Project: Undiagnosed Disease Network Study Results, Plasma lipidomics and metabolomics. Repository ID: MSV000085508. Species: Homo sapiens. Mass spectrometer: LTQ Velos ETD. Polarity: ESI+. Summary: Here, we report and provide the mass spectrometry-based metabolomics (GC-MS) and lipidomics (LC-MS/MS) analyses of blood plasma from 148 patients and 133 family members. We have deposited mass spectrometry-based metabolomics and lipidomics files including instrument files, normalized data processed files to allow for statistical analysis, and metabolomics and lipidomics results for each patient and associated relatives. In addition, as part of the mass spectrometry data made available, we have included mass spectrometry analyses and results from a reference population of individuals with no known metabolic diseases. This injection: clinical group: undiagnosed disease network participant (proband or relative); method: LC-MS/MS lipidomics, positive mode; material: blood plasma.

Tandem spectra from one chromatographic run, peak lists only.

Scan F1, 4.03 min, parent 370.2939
{"ms2": [[81.0501,11],[98.0395,8],[123.0261,100],[154.1429,30],[189.2029,5],[199.0840,32],[217.0634,10],[339.3976,7]]}

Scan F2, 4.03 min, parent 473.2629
{"ms2": [[119.0856,11],[145.9704,11],[258.8786,11],[303.3362,11],[308.8437,12],[357.1468,23],[409.1743,100]]}

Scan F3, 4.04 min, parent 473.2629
{"ms2": [[159.0888,9],[263.0620,8],[311.2150,10],[357.2827,21],[359.3494,10],[365.2614,10],[375.0189,9],[391.2956,8],[409.2225,18],[413.1732,21],[415.1722,17],[419.3455,11],[427.3595,8],[429.1808,8],[437.2957,44],[440.4420,8],[455.3771,100],[456.3690,15]]}

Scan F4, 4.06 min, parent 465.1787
{"ms2": [[331.1363,5],[387.1871,64],[409.0899,40],[433.1369,100]]}

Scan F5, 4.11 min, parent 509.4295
{"ms2": [[154.0513,29],[356.2674,100],[357.2160,5],[478.3729,30],[491.3109,4]]}

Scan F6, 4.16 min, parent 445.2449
{"ms2": [[221.2141,32],[257.3002,14],[271.2651,13],[286.1287,16],[309.8978,11],[327.3502,25],[346.0533,10],[353.3430,15],[363.2183,35],[373.9233,10],[381.2531,19],[401.4639,10],[409.2840,36],[418.4416,18],[427.1368,100],[427.8407,34],[429.0576,18],[445.2401,39]]}

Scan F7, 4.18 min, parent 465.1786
{"ms2": [[331.1708,5],[387.1823,65],[409.0939,42],[433.1370,100]]}

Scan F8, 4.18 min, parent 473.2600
{"ms2": [[106.9248,15],[228.0888,17],[228.2401,19],[234.2788,17],[262.7140,18],[275.8290,18],[325.9550,16],[330.3965,21],[357.1479,35],[409.1729,100],[455.3527,32]]}

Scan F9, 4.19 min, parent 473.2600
{"ms2": [[311.2440,7],[335.2916,9],[357.2135,7],[377.2830,6],[389.1662,8],[409.2191,23],[410.1551,5],[413.1353,30],[414.1130,11],[415.2218,28],[416.1306,9],[419.2889,10],[427.4154,8],[429.2440,11],[431.3243,6],[437.3369,42],[453.4930,6],[455.2428,100]]}

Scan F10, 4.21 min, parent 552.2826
{"ms2": [[103.9610,4],[205.1343,5],[216.9833,5],[238.0150,5],[331.1287,44],[369.1825,8],[377.0902,26],[387.1916,63],[397.0662,5],[409.1146,27],[433.1526,100],[465.1791,81],[488.8794,5]]}

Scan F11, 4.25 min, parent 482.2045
{"ms2": [[140.1431,100],[141.1462,9],[295.0772,4],[339.2506,19],[342.2645,20],[343.2663,7]]}

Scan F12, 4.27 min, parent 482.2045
{"ms2": [[140.0771,11],[342.2323,5],[464.5311,9],[465.1491,100]]}

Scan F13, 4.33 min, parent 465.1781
{"ms2": [[331.0762,5],[387.1021,66],[409.0264,36],[433.0787,100]]}

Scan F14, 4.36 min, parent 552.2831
{"ms2": [[182.8241,4],[241.1448,5],[261.7848,5],[314.9423,4],[331.1306,41],[369.1831,9],[377.0915,19],[387.1921,68],[409.1143,19],[433.1531,100],[465.1785,71],[492.9285,4]]}

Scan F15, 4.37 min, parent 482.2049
{"ms2": [[102.0073,9],[128.0178,7],[140.1431,100],[150.9090,8],[313.0392,8],[339.2498,52],[342.2625,27],[453.0888,16]]}

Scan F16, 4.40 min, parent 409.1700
{"ms2": [[331.1669,60],[353.1653,4],[377.0963,100],[391.3147,5]]}

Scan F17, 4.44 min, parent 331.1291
{"ms2": [[82.9963,15],[100.9890,7],[174.9539,87],[180.9789,9],[226.9793,9],[231.0134,44],[275.0497,100]]}

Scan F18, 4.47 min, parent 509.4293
{"ms2": [[154.0814,34],[356.2448,100],[357.0936,5],[453.1850,5],[465.1583,5],[478.3183,27],[491.3190,7]]}

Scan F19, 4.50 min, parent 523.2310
{"ms2": [[463.0713,9],[464.5333,20],[465.1715,100],[477.4693,4],[505.5170,4]]}

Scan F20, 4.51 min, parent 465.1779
{"ms2": [[331.1574,5],[387.1751,65],[409.1118,22],[433.1540,100]]}

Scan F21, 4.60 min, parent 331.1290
{"ms2": [[83.0415,16],[101.0305,7],[174.9948,83],[181.0023,7],[227.0371,12],[231.0511,48],[275.0768,100]]}

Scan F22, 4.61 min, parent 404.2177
{"ms2": [[107.0758,14],[135.0807,16],[144.8367,34],[225.0782,16],[236.0822,18],[261.3286,14],[267.0926,16],[273.1931,19],[288.2325,18],[300.8714,15],[328.9280,15],[339.1323,22],[344.0779,41],[347.2451,13],[348.0878,48],[360.0715,19],[385.2847,65],[387.1791,100]]}

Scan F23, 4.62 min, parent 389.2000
{"ms2": [[175.0150,7],[176.0186,4],[177.0194,5],[277.0727,6],[332.1334,30],[333.1352,100],[389.1993,13]]}

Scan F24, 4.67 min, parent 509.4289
{"ms2": [[154.0789,30],[356.2509,100],[453.0476,22],[478.3616,32],[491.3516,9]]}

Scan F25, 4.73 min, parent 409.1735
{"ms2": [[177.1108,13],[215.2218,33],[239.2054,11],[283.2512,26],[295.3010,11],[305.2805,14],[309.3684,17],[311.2821,11],[321.2514,12],[322.3190,12],[331.3078,27],[349.2821,38],[351.3673,30],[363.3640,19],[372.9736,13],[377.1495,100],[391.3772,94],[392.2504,28]]}

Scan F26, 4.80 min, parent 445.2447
{"ms2": [[229.1961,4],[297.1062,6],[303.0040,5],[315.2527,11],[325.2836,6],[329.2954,13],[367.2778,5],[383.3385,8],[384.8380,5],[386.3916,4],[387.1987,4],[401.3285,10],[409.3642,19],[427.2527,100],[429.0680,16]]}

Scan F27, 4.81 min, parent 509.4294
{"ms2": [[154.0712,29],[356.2327,100],[453.0688,24],[478.3063,29],[491.3869,6]]}

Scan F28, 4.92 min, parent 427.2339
{"ms2": [[110.9687,14],[128.9351,14],[177.0077,9],[185.0951,12],[222.9375,9],[269.2311,61],[315.3463,25],[339.1577,9],[344.9813,27],[367.2714,15],[369.0808,50],[381.3130,17],[383.3523,26],[391.3335,17],[399.4310,22],[409.2310,100],[410.2776,57],[418.8507,12]]}

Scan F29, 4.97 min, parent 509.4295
{"ms2": [[154.0271,28],[356.2018,100],[453.0345,10],[478.3098,29],[491.3005,9]]}

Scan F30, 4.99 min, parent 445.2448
{"ms2": [[229.1238,10],[317.2469,7],[333.3360,12],[357.2715,6],[359.1547,7],[360.1859,12],[361.3483,7],[362.9545,16],[367.2921,11],[369.2717,12],[385.1627,29],[399.4006,10],[401.3855,9],[409.3384,37],[413.6521,8],[427.3494,100],[428.2691,9],[429.1809,18]]}

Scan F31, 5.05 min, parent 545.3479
{"ms2": [[96.0803,100],[97.0836,30],[128.9539,5],[157.9482,4],[357.1455,4],[375.1808,11],[377.1966,13],[437.7267,4],[509.4286,24],[513.3589,4],[527.2870,5]]}

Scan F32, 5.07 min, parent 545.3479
{"ms2": [[375.3260,5],[450.1554,5],[485.1956,9],[509.4133,100],[526.7103,4],[527.3793,14]]}

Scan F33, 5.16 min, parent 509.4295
{"ms2": [[154.0459,25],[356.2667,100],[453.1942,7],[478.3349,31],[491.2954,6]]}

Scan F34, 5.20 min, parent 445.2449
{"ms2": [[203.1740,12],[220.9220,9],[311.3552,9],[317.3253,7],[329.3778,7],[333.1199,19],[359.2607,8],[363.1397,14],[385.3245,23],[387.2973,9],[399.4041,16],[400.2646,19],[401.4646,10],[409.4265,25],[413.3736,8],[417.3312,9],[427.2954,100],[429.1896,28]]}

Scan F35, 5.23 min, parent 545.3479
{"ms2": [[485.1334,4],[487.0503,11],[509.3600,100],[513.2693,6],[527.2397,18],[528.1913,6]]}

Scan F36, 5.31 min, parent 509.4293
{"ms2": [[154.0115,33],[339.1369,4],[356.1890,100],[453.1349,14],[478.3211,34],[491.3335,9]]}

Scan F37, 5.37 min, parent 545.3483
{"ms2": [[429.2690,4],[482.3754,5],[487.1679,4],[501.2487,4],[509.3774,100],[510.2281,8],[513.3817,11],[527.3872,23]]}

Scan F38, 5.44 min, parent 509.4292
{"ms2": [[154.0773,14],[339.2924,3],[356.3126,43],[453.1955,5],[478.4534,13],[491.3294,2],[509.4226,100]]}

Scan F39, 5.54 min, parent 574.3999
{"ms2": [[431.2481,34],[463.2462,13],[471.2301,10],[486.2760,11],[487.2242,91],[488.8802,11],[490.1579,10],[513.8775,16],[515.2819,19],[516.2621,18],[517.1508,10],[520.3353,11],[537.5880,9],[539.1328,17],[542.2817,30],[555.4459,24],[556.3541,100],[557.2889,44]]}

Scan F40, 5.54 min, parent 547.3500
{"ms2": [[90.0861,38],[133.0860,100],[145.8128,43],[181.0997,39],[185.0883,46],[216.2318,45],[232.1816,47],[332.7687,46],[371.1606,52],[394.0582,49],[426.2313,41],[434.2851,50],[491.9999,50],[529.5334,67]]}

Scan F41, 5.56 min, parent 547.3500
{"ms2": [[323.1155,8],[353.3048,8],[373.3217,7],[429.0139,16],[431.2800,7],[433.3208,9],[487.2357,29],[488.4877,10],[489.2468,9],[493.4794,8],[502.4241,9],[509.4339,90],[511.2600,11],[515.3907,11],[528.5389,20],[529.3784,100],[530.3964,85],[538.5074,10]]}

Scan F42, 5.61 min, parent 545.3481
{"ms2": [[184.0586,6],[227.0251,4],[397.4147,4],[407.3628,6],[429.2791,4],[485.2869,7],[487.1800,15],[509.4095,100],[526.4943,10],[527.2833,14],[535.6664,6]]}

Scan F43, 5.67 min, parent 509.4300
{"ms2": [[123.0985,5],[154.0646,31],[356.2360,100],[453.2463,29],[454.2546,6],[478.3294,26],[491.2571,5]]}

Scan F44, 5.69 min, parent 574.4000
{"ms2": [[90.0934,9],[133.0852,20],[135.9544,10],[185.0119,10],[297.7181,10],[338.1756,8],[375.1715,100],[377.1943,18],[430.0454,11],[431.2338,80],[481.3738,8],[487.2940,25],[497.4080,8]]}

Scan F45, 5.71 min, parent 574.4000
{"ms2": [[385.4054,8],[399.4366,8],[420.1735,8],[431.1244,43],[441.0458,9],[451.6747,13],[452.3890,15],[463.3947,11],[487.2447,100],[488.9294,9],[510.9116,9],[514.1684,17],[517.2253,12],[538.6393,14],[542.4562,11],[555.4013,22],[556.3774,69],[557.3243,64]]}

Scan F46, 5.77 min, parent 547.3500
{"ms2": [[221.0603,7],[279.1425,11],[323.1955,14],[362.2674,8],[371.2075,8],[431.3217,10],[455.0806,9],[487.1843,30],[488.2366,13],[493.3867,8],[509.3843,44],[511.3791,8],[512.2998,11],[515.3668,20],[528.4456,36],[529.3552,90],[530.2968,100],[538.5450,68]]}

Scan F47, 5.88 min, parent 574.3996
{"ms2": [[375.1390,5],[377.3067,5],[403.2170,6],[419.4292,6],[420.3736,23],[431.1755,29],[451.3744,19],[452.3133,35],[487.2302,100],[488.7557,7],[529.4947,5],[538.3349,7],[539.2065,7],[541.5919,6],[542.3587,6],[555.3338,29],[556.3751,29],[557.4077,11]]}

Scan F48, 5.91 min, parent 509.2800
{"ms2": [[154.0366,27],[356.2914,94],[453.1967,100],[478.3679,32],[491.4254,5]]}

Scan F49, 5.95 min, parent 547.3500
{"ms2": [[175.0934,5],[219.2335,5],[319.3285,10],[320.1910,7],[363.2945,9],[364.3369,14],[384.2851,8],[452.3379,8],[486.6505,6],[487.3321,51],[488.3078,17],[503.3305,6],[511.4986,16],[515.3253,9],[528.4874,33],[529.3645,100],[530.3938,67],[538.4431,14]]}

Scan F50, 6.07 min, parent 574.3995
{"ms2": [[375.1425,14],[377.1259,16],[431.1757,23],[463.2226,9],[472.3789,13],[481.2378,14],[487.2043,100],[488.9766,15],[490.2357,9],[514.2358,23],[515.1926,16],[516.1589,34],[516.9451,12],[538.2488,27],[542.5189,20],[555.6090,36],[556.3970,79],[557.3458,32]]}

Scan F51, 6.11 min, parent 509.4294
{"ms2": [[154.0415,27],[356.2684,100],[453.2467,7],[478.3843,31],[491.3811,5]]}

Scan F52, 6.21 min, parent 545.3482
{"ms2": [[184.0201,56],[185.0792,14],[485.1023,5],[509.4379,100],[526.4260,11],[527.3341,53]]}

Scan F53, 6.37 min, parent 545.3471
{"ms2": [[183.9676,100],[184.9336,15],[526.2478,35],[527.2416,49]]}

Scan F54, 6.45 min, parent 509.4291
{"ms2": [[154.0684,33],[356.2358,100],[385.2289,4],[478.3422,28]]}

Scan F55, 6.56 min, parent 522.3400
{"ms2": [[184.0731,100],[185.0767,36],[186.0775,27]]}

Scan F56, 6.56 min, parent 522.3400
{"ms2": [[184.0442,100],[185.0277,43],[186.0370,28],[503.4249,28],[504.3371,93]]}

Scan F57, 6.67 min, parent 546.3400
{"ms2": [[104.1067,40],[105.1099,12],[167.9794,17],[184.0730,100],[185.0767,36],[185.9902,7],[186.0773,21],[485.2029,22],[503.2140,7],[528.3356,8],[546.3439,19]]}

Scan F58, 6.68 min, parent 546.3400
{"ms2": [[184.0285,52],[185.0368,18],[186.0356,6],[485.1873,12],[527.3459,100],[528.3239,98],[529.3472,6]]}

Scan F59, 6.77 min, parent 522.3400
{"ms2": [[184.0129,35],[184.9669,14],[185.9873,8],[503.2627,32],[504.2523,100]]}

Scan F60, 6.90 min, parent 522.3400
{"ms2": [[183.9801,23],[184.9981,10],[185.9647,7],[461.1952,4],[503.3117,14],[504.2546,100]]}

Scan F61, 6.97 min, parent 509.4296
{"ms2": [[146.8622,10],[154.0584,25],[183.9892,9],[356.2289,100],[363.2925,5],[385.2384,32],[478.3893,28],[490.2675,4],[491.3085,29]]}

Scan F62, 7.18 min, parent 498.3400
{"ms2": [[104.1066,4],[184.0729,100],[185.0766,40],[186.0773,31]]}

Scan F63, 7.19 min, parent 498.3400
{"ms2": [[183.9983,100],[185.0044,40],[185.9858,24],[479.2758,37],[480.2528,79]]}

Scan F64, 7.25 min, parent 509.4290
{"ms2": [[146.9953,5],[154.0511,30],[183.9671,11],[356.2464,100],[385.2210,7],[478.3635,30],[491.3967,22]]}

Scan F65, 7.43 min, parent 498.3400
{"ms2": [[104.1066,38],[105.1099,13],[184.0730,100],[185.0766,38],[186.0774,23],[480.3347,7],[498.3454,14]]}

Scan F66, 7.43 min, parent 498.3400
{"ms2": [[104.0367,10],[184.0006,36],[184.9830,12],[479.2558,100],[480.2380,33]]}

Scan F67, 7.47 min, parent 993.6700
{"ms2": [[104.1067,59],[105.1099,12],[184.0730,100],[185.0766,18],[186.0774,7],[478.3283,8],[479.3320,10],[480.3349,7],[496.3390,40],[497.3423,62],[498.3451,41]]}

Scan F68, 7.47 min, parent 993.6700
{"ms2": [[478.2820,11],[479.2973,18],[480.3071,10],[496.3181,68],[497.3093,100],[498.3027,64],[511.3466,7],[512.4171,4],[599.4313,14],[600.3945,30],[601.3809,27]]}

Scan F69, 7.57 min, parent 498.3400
{"ms2": [[104.1066,44],[105.1098,16],[184.0729,100],[185.0767,40],[186.0773,32],[480.3344,10],[498.3445,31]]}

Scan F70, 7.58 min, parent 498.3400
{"ms2": [[104.0231,12],[105.0581,5],[183.9901,37],[185.0320,16],[186.0091,7],[478.3750,6],[479.2985,59],[480.2744,100]]}

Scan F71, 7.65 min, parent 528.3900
{"ms2": [[184.0765,28],[510.3800,15],[511.3601,100]]}

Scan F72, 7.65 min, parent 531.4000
{"ms2": [[104.1066,42],[105.1099,14],[184.0730,100],[185.0765,39],[186.0774,27],[513.3939,12],[531.4034,25]]}

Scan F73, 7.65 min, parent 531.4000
{"ms2": [[183.9919,40],[184.9928,14],[185.9794,8],[511.3245,5],[512.3307,57],[513.2960,100]]}

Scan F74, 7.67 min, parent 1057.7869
{"ms2": [[104.1067,51],[184.0730,88],[511.3882,17],[529.3987,100]]}
